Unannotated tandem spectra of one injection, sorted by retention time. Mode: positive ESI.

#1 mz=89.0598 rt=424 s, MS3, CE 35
{"peakList": [[69.2047,98],[75.3613,88],[79.7076,100],[82.3555,80],[86.2459,74],[89.0603,92]]}

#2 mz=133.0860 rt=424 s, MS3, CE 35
{"peakList": [[89.0597,100],[119.8106,14]]}

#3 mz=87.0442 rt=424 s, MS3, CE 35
{"peakList": [[54.2015,85],[56.1532,73],[69.4394,100]]}

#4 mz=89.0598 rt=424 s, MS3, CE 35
{"peakList": [[76.4202,43],[86.0110,45],[86.7321,35],[89.0604,100]]}

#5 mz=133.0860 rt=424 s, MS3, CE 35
{"peakList": [[71.3641,11],[71.9165,10],[74.0632,11],[75.4018,13],[78.5157,10],[79.2184,10],[89.0596,100],[92.6337,10],[99.7330,12],[111.0490,9],[117.1666,11],[118.4106,9]]}

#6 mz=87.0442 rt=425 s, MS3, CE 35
{"peakList": [[87.0444,100]]}

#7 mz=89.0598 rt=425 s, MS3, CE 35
{"peakList": [[73.1411,100],[83.2958,67],[84.3002,80],[85.4578,84],[85.7982,88],[86.9142,84],[87.4501,78]]}

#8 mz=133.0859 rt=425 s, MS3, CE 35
{"peakList": [[73.5665,24],[89.0601,100]]}

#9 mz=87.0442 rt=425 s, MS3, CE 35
{"peakList": [[50.9313,82],[51.1997,85],[52.0378,98],[52.2615,86],[52.5055,80],[53.0669,83],[55.6557,83],[56.8329,78],[57.7487,80],[58.6015,85],[61.1397,78],[62.1675,80],[69.4637,76],[70.0264,81],[70.4072,95],[70.8008,76],[73.0220,79],[75.1963,87],[76.6644,84],[80.4647,84],[80.8755,100],[82.8620,83]]}

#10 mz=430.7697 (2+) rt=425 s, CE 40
{"peakList": [[57.0338,8],[73.0287,7],[87.0443,14],[89.0599,100],[90.0632,13],[101.0599,11],[133.0860,32],[134.0894,7],[145.0859,5],[177.1125,4]]}

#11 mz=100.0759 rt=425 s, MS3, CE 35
{"peakList": [[55.0545,10],[56.0496,45],[100.0758,100]]}

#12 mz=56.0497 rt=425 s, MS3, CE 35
{"peakList": [[51.5602,20],[56.0501,100]]}

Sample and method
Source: Homo sapiens
Mass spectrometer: Thermo Fusion Tribrid Orbitrap
Material: feces
Extract: 80% methanol with 0.1% formic acid
This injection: treatment: defined diet; chromatography: Reversed phase; BEH C18 column (2.1 × 100 mm, 1.7 µm particle size; )
Project: Global profiling for human feces
